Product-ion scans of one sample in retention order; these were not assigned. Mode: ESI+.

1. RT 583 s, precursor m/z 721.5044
685.433 999
551.330 294
552.321 247
686.439 185
495.268 183
494.437 164
132.100 158
652.388 158
349.044 156
322.266 152
173.109 146
607.449 144
273.175 136
663.455 136
284.049 127
577.500 127
210.038 123
388.284 123
549.975 123
590.258 123
251.230 121
272.227 121
439.222 119
607.387 117
686.536 117
718.455 117
164.023 115
426.253 115
563.299 115
387.203 113
395.173 113
287.291 111
652.426 111
396.300 109
495.297 109
607.572 109

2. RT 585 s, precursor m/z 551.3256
551.326 999
549.438 80
133.083 55
177.124 53
532.123 51
489.413 51
45.925 50
312.306 49
240.847 48
391.346 48
497.310 46
504.469 42
279.129 41
176.025 41
293.133 41
535.333 39
364.981 38
432.395 38
521.351 38
493.006 37
167.100 36
298.351 36
537.401 35
469.308 34
223.063 33
235.125 32
411.949 32
442.289 32
357.143 32
381.323 32
200.135 31
257.211 31
295.178 31
308.810 31
510.268 31
302.208 30

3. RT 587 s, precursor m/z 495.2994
495.300 999
135.005 114
117.116 61
106.065 55
144.101 55
251.143 55
439.306 55
98.093 53
135.121 53
219.919 53
162.046 52
363.199 52
381.161 51
164.923 49
319.919 49
162.915 48
239.120 48
431.251 48
435.323 48
123.115 46
205.192 46
359.228 46
177.119 44
339.309 43
146.912 41
351.113 41
323.178 40
404.028 39
393.299 38
488.572 38
492.420 38
193.904 37
305.348 37
306.147 37
493.369 37
251.080 36

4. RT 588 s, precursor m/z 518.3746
361.193 999
305.131 396
362.195 362
515.355 294
473.310 284
417.255 266
418.259 257
249.073 229
149.021 188
516.364 163
85.105 143
105.068 141
347.137 141
459.435 141
306.138 133
237.117 131
332.920 123
190.905 118
442.294 118
447.973 118
130.080 114
493.961 114
130.155 112
265.250 112
209.077 110
250.066 110
445.297 108
516.334 104
132.106 102
362.370 102
132.124 100
183.030 100
443.311 100
419.249 98
363.197 96
449.371 96

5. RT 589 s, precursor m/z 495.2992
495.297 999
111.117 123
135.081 113
187.100 108
177.090 103
221.111 102
175.132 99
139.110 96
493.365 92
333.192 91
214.918 88
453.337 88
457.281 88
363.195 85
424.942 83
413.375 79
419.267 79
149.127 74
169.123 74
177.177 72
207.176 72
176.065 69
233.127 68
244.844 66
267.798 65
364.909 65
103.036 63
265.137 57
361.356 57
362.207 57
396.222 57
330.086 54
318.800 52
493.537 52
402.431 51
475.288 51

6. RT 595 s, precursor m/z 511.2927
511.295 999
283.262 283
256.262 277
284.264 253
102.090 233
257.261 199
509.336 193
490.340 173
467.425 160
98.105 155
284.187 152
105.068 132
228.231 122
397.196 122
474.357 122
137.094 116
177.114 112
179.032 112
197.808 110
276.280 110
282.290 110
117.987 108
204.211 106
344.721 106
471.348 106
88.079 104
121.099 104
256.228 104
123.100 102
378.210 102
116.075 98
341.257 98
426.809 98
271.202 96
410.229 96
396.190 94

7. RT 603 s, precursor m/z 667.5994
481.542 999
482.547 440
577.655 272
524.628 226
109.126 188
578.663 145
197.235 144
341.346 141
355.356 139
525.587 120
313.281 105
190.065 104
356.378 103
507.569 103
46.075 97
123.151 97
183.216 97
119.124 93
211.259 93
470.994 92
551.450 91
339.249 89
310.341 88
121.133 87
200.175 85
579.686 85
96.109 84
190.945 84
196.084 84
284.883 81
298.318 81
269.092 80
441.328 80
483.549 80
173.064 79
175.167 79

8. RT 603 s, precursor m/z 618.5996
481.542 999
257.273 688
95.108 273
271.302 267
258.274 254
482.547 183
616.735 178
264.330 167
183.220 151
85.122 127
347.416 127
165.065 124
201.240 124
215.259 124
615.729 124
109.130 121
532.502 118
249.119 113
111.146 111
362.350 111
162.095 108
142.072 105
227.277 105
243.255 105
137.165 103
297.246 103
470.441 100
477.542 98
480.560 98
118.136 97
127.071 97
467.487 97
135.033 95
279.167 95
90.998 94
104.017 94

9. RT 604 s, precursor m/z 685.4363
685.438 999
544.443 268
207.996 254
543.445 183
87.043 140
229.134 113
683.471 110
270.835 106
371.259 104
481.423 101
609.401 101
341.175 100
313.276 96
161.118 92
541.423 90
242.278 87
247.836 87
109.104 85
345.729 85
173.078 83
203.125 83
421.135 83
136.118 81
175.135 81
127.039 79
208.138 79
643.350 79
197.025 78
219.085 78
96.089 77
263.159 77
299.058 77
641.435 77
355.256 76
525.376 76
129.050 74

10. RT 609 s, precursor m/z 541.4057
541.409 999
256.260 400
311.291 317
257.212 168
284.296 161
137.131 125
175.016 123
363.172 121
151.151 118
103.002 115
538.387 115
499.276 111
137.182 108
132.101 104
356.276 104
283.264 103
231.127 101
285.243 101
274.281 99
495.419 99
510.169 99
274.920 94
454.263 94
364.859 91
282.283 89
135.134 87
173.005 86
257.136 86
368.235 86
156.098 84
234.041 82
401.267 80
393.129 79
442.285 79
443.280 79
235.174 77

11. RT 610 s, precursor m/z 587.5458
587.545 999
133.085 216
125.100 157
186.914 148
257.148 137
83.083 112
134.996 105
129.129 103
181.072 101
163.059 97
251.085 97
585.443 97
486.285 96
572.405 96
257.203 94
313.268 94
483.282 94
200.126 92
265.172 92
284.813 92
585.376 92
324.873 90
473.400 90
502.464 90
261.087 88
301.013 88
285.300 86
403.244 86
545.477 86
398.306 84
399.974 84
565.979 84
243.191 82
307.299 82
316.232 82
499.294 82

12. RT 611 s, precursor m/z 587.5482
587.554 999
585.440 276
565.370 199
583.911 192
113.037 175
133.090 163
184.891 149
186.090 149
200.130 144
459.333 137
422.324 134
501.327 134
322.214 132
277.133 129
377.205 129
585.398 129
283.229 127
518.262 125
355.301 122
132.099 117
273.203 117
319.053 117
423.972 117
433.372 117
199.029 115
147.122 113
311.287 113
325.889 113
477.332 113
138.134 108
488.409 108
404.264 103
543.368 103
517.316 101
81.071 98
234.087 98

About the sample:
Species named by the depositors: Homo sapiens
Instrument: maXis
Preparation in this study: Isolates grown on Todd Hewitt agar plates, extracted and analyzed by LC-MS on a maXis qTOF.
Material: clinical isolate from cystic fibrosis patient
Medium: Todd Hewitt agar
Project: CF Strains Todd Hewitt Agar
Tags: Cystic fibrosis, bacterial isolates
Accession: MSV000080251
